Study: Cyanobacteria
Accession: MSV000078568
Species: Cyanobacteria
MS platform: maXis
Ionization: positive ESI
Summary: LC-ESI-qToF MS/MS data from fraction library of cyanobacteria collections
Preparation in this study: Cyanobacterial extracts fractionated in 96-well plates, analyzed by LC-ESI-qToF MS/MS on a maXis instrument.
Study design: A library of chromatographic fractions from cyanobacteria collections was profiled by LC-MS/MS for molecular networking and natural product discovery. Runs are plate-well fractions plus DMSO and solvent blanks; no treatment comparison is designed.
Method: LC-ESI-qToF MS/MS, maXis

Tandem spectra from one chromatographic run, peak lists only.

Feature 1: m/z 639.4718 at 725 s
mz:
107.0841, 129.9863, 201.0829, 243.1715, 265.9706, 283.2661, 333.9524, 368.2888, 371.1585, 374.9136, 381.2943, 465.5128, 497.2722, 520.6027, 558.9180, 569.3157, 570.3146, 606.8952
Height:
450, 400, 391, 400, 391, 774, 400, 425, 425, 400, 425, 416, 450, 408, 416, 999, 674, 458

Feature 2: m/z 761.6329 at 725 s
mz:
167.0322, 189.1347, 218.9257, 226.9488, 255.2337, 265.9644, 271.1492, 284.9641, 294.9498, 342.0155, 355.1337, 371.1739, 421.2852, 422.8837, 727.9908, 757.5865, 759.4711, 759.5701
Height:
516, 406, 533, 999, 389, 542, 491, 423, 474, 389, 398, 406, 389, 483, 398, 864, 745, 931

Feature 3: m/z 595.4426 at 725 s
mz:
187.0986, 218.0807, 246.2721, 252.8801, 287.1518, 294.9396, 312.3241, 362.9269, 391.8975, 430.9037, 469.9445, 507.7910, 525.2856, 550.5898, 555.4633, 556.4507, 593.5071, 593.6825
Height:
494, 623, 526, 537, 559, 741, 472, 709, 763, 472, 505, 601, 999, 687, 483, 515, 548, 645

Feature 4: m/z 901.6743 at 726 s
mz:
226.9526, 430.9109, 492.2416, 520.2538, 560.2386, 561.2512, 563.2659, 566.8846, 573.2522, 576.2957, 606.2795, 622.2757, 623.2839, 624.2833, 625.2781, 634.8820, 770.8359, 899.6868
Height:
405, 178, 187, 236, 250, 254, 158, 171, 241, 164, 185, 347, 999, 315, 277, 274, 335, 194

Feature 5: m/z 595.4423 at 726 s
mz:
155.0663, 185.8810, 199.0983, 218.0794, 226.9531, 268.3014, 280.2704, 282.3093, 316.1832, 486.1784, 493.5535, 525.2864, 526.2899, 562.8624, 563.3818, 592.3301, 593.3525, 593.4814
Height:
365, 343, 410, 328, 999, 343, 358, 358, 350, 335, 410, 783, 529, 328, 477, 507, 410, 328

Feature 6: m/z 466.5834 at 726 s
mz:
129.9896, 151.1317, 177.0885, 183.0997, 232.9780, 251.2687, 264.0253, 265.9623, 399.2709, 419.3063, 422.9653, 463.2654, 463.3058, 463.4325, 463.7746, 464.1926, 464.2891, 464.7764
Height:
277, 260, 277, 271, 277, 208, 260, 444, 208, 214, 219, 560, 583, 260, 808, 237, 999, 329

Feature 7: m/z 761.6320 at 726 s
mz:
107.0491, 150.0450, 226.9596, 242.9356, 247.2128, 265.9572, 281.0505, 282.0589, 362.9165, 394.2448, 556.8602, 593.5561, 696.6686, 758.5471, 758.6333, 759.4465, 759.5385, 759.5866
Height:
541, 500, 749, 593, 582, 603, 510, 500, 510, 500, 572, 593, 500, 697, 572, 999, 562, 749

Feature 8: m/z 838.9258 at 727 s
mz:
158.9619, 173.0795, 226.9497, 228.9586, 362.9228, 430.9180, 498.9088, 517.2543, 566.8879, 600.5381, 603.2903, 634.8688, 635.8570, 702.8656, 770.8412, 771.4838, 772.4859, 835.4886
Height:
310, 136, 999, 127, 250, 307, 342, 250, 435, 116, 116, 119, 143, 237, 136, 165, 187, 147

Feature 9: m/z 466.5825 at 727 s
mz:
90.9870, 127.1476, 129.9861, 158.9585, 165.9202, 172.1161, 226.9506, 242.2802, 265.9635, 270.3092, 283.1895, 364.0577, 463.2732, 463.7407, 463.7820, 464.2920, 464.5213, 464.7440
Height:
304, 248, 271, 309, 243, 282, 337, 342, 652, 248, 271, 276, 999, 254, 353, 326, 364, 320

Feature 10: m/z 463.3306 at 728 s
mz:
149.0277, 158.9617, 172.1135, 226.9499, 258.8929, 262.1756, 275.1615, 301.1333, 311.9229, 328.9199, 362.9043, 393.2095, 394.1892, 395.2092, 401.3290, 415.1884, 425.2847, 460.2803
Height:
296, 487, 222, 999, 240, 228, 228, 308, 296, 339, 278, 555, 234, 265, 240, 240, 228, 358

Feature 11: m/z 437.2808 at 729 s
mz:
184.8913, 234.9536, 260.1179, 301.8973, 357.1430, 371.1670, 371.2200, 374.2632, 434.2921, 435.1855, 435.2538, 435.2979, 435.3452, 435.7342
Height:
806, 303, 281, 274, 303, 289, 326, 229, 999, 296, 311, 629, 326, 429

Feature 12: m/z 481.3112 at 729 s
mz:
147.0787, 171.0086, 226.2509, 226.9550, 258.2885, 259.1143, 311.9269, 349.1813, 352.3007, 373.1664, 441.3015, 442.2984, 462.1101, 464.5262, 465.5172, 478.5314, 479.1270, 479.2098
Height:
398, 379, 546, 490, 490, 426, 388, 379, 435, 379, 666, 999, 463, 943, 435, 684, 509, 407

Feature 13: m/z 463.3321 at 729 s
mz:
149.0231, 156.1363, 158.9653, 191.0663, 226.9500, 275.1768, 303.1919, 307.9052, 318.1859, 325.0341, 326.9384, 364.2139, 371.1931, 389.7104, 393.2098, 399.2354, 446.2285, 461.1978
Height:
549, 366, 433, 399, 566, 441, 383, 375, 433, 516, 416, 375, 383, 399, 999, 450, 391, 399

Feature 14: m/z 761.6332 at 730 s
mz:
123.1210, 152.1317, 226.9522, 255.2361, 271.1676, 286.1447, 288.1646, 299.0620, 308.2331, 359.0260, 533.3413, 551.5379, 556.8526, 757.5957, 758.6462, 759.2272, 759.4520, 759.5732
Height:
303, 357, 612, 428, 357, 321, 321, 535, 363, 381, 375, 327, 440, 612, 309, 410, 607, 999

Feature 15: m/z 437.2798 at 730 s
mz:
61.9634, 141.0859, 150.0354, 170.9983, 300.9612, 315.1512, 367.2892, 369.1947, 371.1619, 375.2068, 388.8586, 399.2237, 417.1988, 419.1684, 434.2001, 434.2805, 435.2125, 435.3008
Height:
584, 404, 521, 468, 425, 404, 436, 404, 988, 393, 404, 415, 425, 531, 542, 999, 521, 882

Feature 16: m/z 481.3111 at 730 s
mz:
226.9580, 257.0620, 259.2746, 287.3038, 305.1634, 348.9881, 413.2775, 417.6989, 419.2227, 435.2374, 436.3674, 441.2969, 442.2970, 448.3962, 448.7882, 464.5188, 479.4018, 479.5325
Height:
619, 557, 594, 557, 759, 582, 645, 632, 582, 822, 544, 759, 999, 619, 670, 619, 544, 835

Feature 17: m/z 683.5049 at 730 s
mz:
111.0452, 150.1238, 158.9609, 251.0514, 283.2690, 294.9387, 373.2684, 417.3573, 494.5782, 546.4958, 614.3578, 649.4182, 651.3974, 663.4565, 664.4611, 680.4692, 681.3759, 681.4313
Height:
316, 432, 999, 342, 322, 354, 329, 354, 296, 406, 335, 309, 348, 354, 380, 419, 393, 451

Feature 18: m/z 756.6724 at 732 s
mz:
94.0630, 158.9660, 226.9503, 243.9509, 255.2319, 273.1140, 282.0589, 347.1647, 362.9273, 430.9117, 505.3632, 523.4886, 537.9151, 706.6364, 753.5234, 754.0580, 754.5589, 754.6252
Height:
250, 240, 557, 250, 999, 245, 259, 283, 384, 322, 274, 336, 259, 269, 303, 384, 355, 250

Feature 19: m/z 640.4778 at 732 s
mz:
129.9885, 200.1020, 226.9499, 227.9534, 248.1461, 283.2582, 283.3270, 311.3008, 333.1563, 342.0116, 419.1189, 474.5335, 569.3218, 589.3215, 604.3723, 619.3018, 632.2045, 638.4040
Height:
613, 639, 999, 666, 586, 599, 786, 852, 586, 746, 560, 573, 773, 573, 626, 692, 573, 546

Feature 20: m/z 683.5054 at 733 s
mz:
108.0788, 122.0983, 188.9701, 226.9494, 362.9306, 368.3224, 370.3385, 373.2693, 384.8691, 430.9186, 447.8992, 469.9282, 501.7855, 613.3383, 614.3422, 680.4664, 680.6207, 681.3470
Height:
414, 432, 477, 999, 756, 513, 477, 567, 441, 486, 648, 459, 423, 486, 783, 558, 486, 549

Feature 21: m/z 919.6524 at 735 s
mz:
198.9598, 226.9481, 475.2455, 503.2433, 504.2504, 537.2478, 539.2397, 565.2341, 566.2454, 607.2541, 608.2645, 641.2670, 645.2544, 857.5256, 881.5182, 899.5283, 917.5376, 919.6586
Height:
143, 260, 139, 863, 527, 252, 130, 135, 132, 161, 183, 145, 163, 232, 148, 165, 999, 148

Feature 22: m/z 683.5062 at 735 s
mz:
113.0967, 218.9263, 226.9499, 265.1870, 315.1079, 326.8729, 352.3222, 370.3237, 375.2481, 429.0929, 469.3107, 612.9635, 653.3931, 663.4356, 680.4781, 680.5813, 681.5583, 681.6169
Height:
520, 439, 879, 500, 500, 439, 520, 449, 520, 469, 439, 589, 500, 639, 649, 749, 589, 999

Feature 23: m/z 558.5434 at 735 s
mz:
134.0951, 192.0822, 198.1445, 207.1352, 227.2242, 254.2771, 320.8850, 338.3335, 348.8793, 353.9190, 391.1154, 423.1080, 439.7606, 515.3247, 541.4370, 555.3067, 556.3209, 557.0272
Height:
766, 949, 833, 716, 716, 899, 799, 766, 915, 716, 733, 733, 749, 999, 866, 749, 733, 966

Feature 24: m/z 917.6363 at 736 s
mz:
227.0064, 257.1735, 431.0244, 450.4041, 503.3657, 504.3686, 537.3821, 538.3935, 539.3697, 565.3832, 566.3856, 813.7284, 830.7382, 857.7250, 858.7406, 899.7562, 900.7526, 914.9230
Height:
257, 181, 160, 166, 999, 539, 381, 183, 194, 156, 247, 166, 200, 221, 175, 196, 266, 240

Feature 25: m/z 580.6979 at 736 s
mz:
198.0224, 227.0090, 230.9827, 233.0380, 255.2960, 271.0370, 326.3958, 346.2787, 374.3733, 419.3478, 442.4020, 492.6723, 510.6886, 513.1990, 518.6327, 548.4420, 578.6534, 578.7375
Height:
510, 469, 520, 438, 459, 500, 540, 469, 652, 642, 459, 999, 500, 449, 489, 449, 703, 795

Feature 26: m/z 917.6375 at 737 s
mz:
227.0056, 363.0157, 503.3661, 504.3691, 537.3785, 538.3804, 565.3821, 566.3851, 814.7338, 830.7333, 831.7402, 857.7280, 858.7333, 899.7574, 900.7583, 913.8920, 914.9079, 915.9187
Height:
229, 191, 999, 358, 473, 479, 236, 226, 215, 262, 334, 241, 210, 221, 241, 217, 193, 184

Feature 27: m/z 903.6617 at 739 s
mz:
158.9641, 226.9512, 362.9238, 430.9115, 540.2279, 547.4761, 561.2487, 575.2637, 622.2814, 623.2780, 624.2866, 625.2913, 634.8708, 661.2971, 665.3475, 702.8552, 901.5787, 903.6600
Height:
410, 972, 423, 368, 410, 280, 277, 423, 338, 999, 332, 537, 293, 618, 260, 270, 892, 596

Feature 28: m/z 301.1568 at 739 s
mz:
113.0586, 212.2354, 221.1312, 232.9836, 233.9852, 241.1890, 277.1338, 284.2551, 287.1613, 299.1092, 299.1581, 299.2229, 299.3434
Height:
430, 464, 569, 488, 708, 546, 581, 534, 534, 546, 999, 337, 430

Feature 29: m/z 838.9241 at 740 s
mz:
95.0847, 158.9609, 173.0793, 226.9514, 270.9836, 284.9163, 362.9340, 430.9087, 509.8282, 566.8851, 579.8378, 609.4610, 634.8711, 702.8595, 770.8517, 771.4788, 771.5679, 835.5803
Height:
65, 72, 128, 999, 80, 73, 134, 225, 73, 265, 80, 66, 123, 151, 117, 141, 77, 132

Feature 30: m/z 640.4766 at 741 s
mz:
113.0587, 156.0764, 163.1583, 224.1810, 226.9506, 227.9539, 264.0898, 283.2703, 295.0554, 300.9684, 318.2776, 366.9147, 459.2945, 513.2578, 553.3093, 568.1667, 569.3127, 637.2928
Height:
569, 582, 873, 556, 885, 556, 595, 645, 569, 582, 569, 709, 670, 556, 746, 658, 999, 911

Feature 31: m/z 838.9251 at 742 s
mz:
140.0052, 158.9624, 226.9506, 362.9258, 421.2317, 430.9139, 469.9581, 498.8964, 530.8307, 566.8882, 567.8860, 585.3763, 634.8746, 702.8650, 739.5543, 770.8668, 771.4954, 773.4833
Height:
120, 322, 999, 307, 105, 256, 110, 191, 118, 309, 114, 110, 247, 290, 118, 239, 165, 140

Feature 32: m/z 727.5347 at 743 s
mz:
87.9043, 120.9884, 158.9633, 226.9498, 229.1244, 292.0349, 297.1136, 362.9298, 373.2670, 374.2722, 407.3396, 430.9135, 472.3125, 507.3112, 685.4364, 686.4409, 725.5277, 725.5895
Height:
464, 464, 432, 600, 480, 392, 488, 488, 999, 480, 432, 655, 536, 376, 688, 888, 384, 424

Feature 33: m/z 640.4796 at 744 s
mz:
158.9646, 224.1455, 243.1156, 298.9654, 372.1732, 380.7388, 461.2248, 472.2174, 484.1798, 498.9687, 569.3110, 577.5216, 591.2847, 599.3056, 606.3960, 637.3613, 637.5548, 638.4279
Height:
999, 840, 637, 666, 695, 710, 695, 652, 681, 666, 984, 666, 666, 666, 681, 956, 724, 971

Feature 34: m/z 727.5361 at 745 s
mz:
137.1147, 189.1373, 209.0473, 265.9560, 298.2603, 312.3344, 351.2030, 373.2643, 466.5302, 520.8102, 535.6052, 603.4435, 641.3588, 659.5735, 685.4367, 686.4368, 725.4413, 725.5106
Height:
315, 381, 345, 398, 309, 327, 303, 761, 345, 321, 315, 315, 333, 309, 999, 618, 357, 386

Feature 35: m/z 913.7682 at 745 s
mz:
197.9739, 226.9517, 265.9577, 494.5606, 495.5633, 503.2396, 537.2462, 563.2677, 565.2504, 650.4165, 655.2972, 656.3052, 847.2885, 909.5481, 910.5480, 910.6512, 911.5339, 911.5983
Height:
349, 582, 349, 558, 705, 686, 821, 460, 938, 349, 368, 380, 349, 454, 999, 509, 466, 515

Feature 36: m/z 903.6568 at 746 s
mz:
158.9609, 226.9523, 362.9240, 467.5380, 498.9073, 515.2383, 516.2408, 539.2408, 575.2649, 576.2637, 601.2862, 634.8772, 661.2992, 662.3024, 702.8582, 800.6170, 838.8199, 872.5385
Height:
333, 999, 712, 239, 229, 295, 285, 313, 948, 239, 249, 242, 816, 412, 399, 216, 257, 254

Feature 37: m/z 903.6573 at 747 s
mz:
158.9654, 226.9522, 270.9823, 283.2667, 362.9238, 430.9125, 515.2472, 566.8909, 575.2676, 576.2693, 625.3062, 634.8798, 661.3036, 662.3045, 702.8662, 770.8486, 901.5544, 901.7147
Height:
176, 999, 198, 167, 382, 229, 272, 307, 421, 266, 200, 467, 528, 328, 297, 235, 190, 312

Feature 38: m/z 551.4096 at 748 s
mz:
127.0358, 147.9950, 200.0997, 243.1192, 254.2823, 256.2684, 282.3163, 324.3609, 340.1858, 413.1121, 464.5142, 481.2605, 508.5470, 510.5535, 519.3094, 548.5841, 549.4280, 549.7639
Height:
343, 367, 319, 481, 391, 307, 457, 301, 307, 361, 403, 999, 698, 319, 313, 385, 469, 301

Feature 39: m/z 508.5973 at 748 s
mz:
168.0112, 180.2115, 242.9237, 243.9390, 252.1027, 256.2645, 284.2914, 359.1621, 371.2129, 437.2368, 437.2774, 441.2992, 453.2133, 459.2263, 471.5094, 471.7989, 485.3462, 505.5316
Height:
263, 226, 257, 268, 242, 530, 844, 252, 252, 407, 257, 999, 237, 412, 278, 407, 232, 232

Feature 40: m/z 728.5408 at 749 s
mz:
118.0061, 146.1150, 150.1329, 158.9713, 184.8787, 184.9842, 226.9520, 257.0842, 298.9242, 320.8680, 373.2653, 420.8317, 439.2694, 495.3483, 524.8271, 657.3598, 685.4360, 686.4334
Height:
409, 322, 308, 295, 342, 409, 543, 382, 322, 362, 503, 322, 342, 362, 429, 302, 999, 523

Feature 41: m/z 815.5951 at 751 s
mz:
142.0997, 158.9776, 226.9764, 271.0184, 277.1365, 295.2195, 299.1098, 362.9687, 374.9137, 430.9619, 472.9627, 495.4346, 634.9306, 650.9054, 749.6125, 751.6429, 813.5388, 815.5966
Height:
97, 248, 330, 100, 140, 109, 100, 148, 122, 97, 102, 106, 104, 100, 115, 113, 104, 999
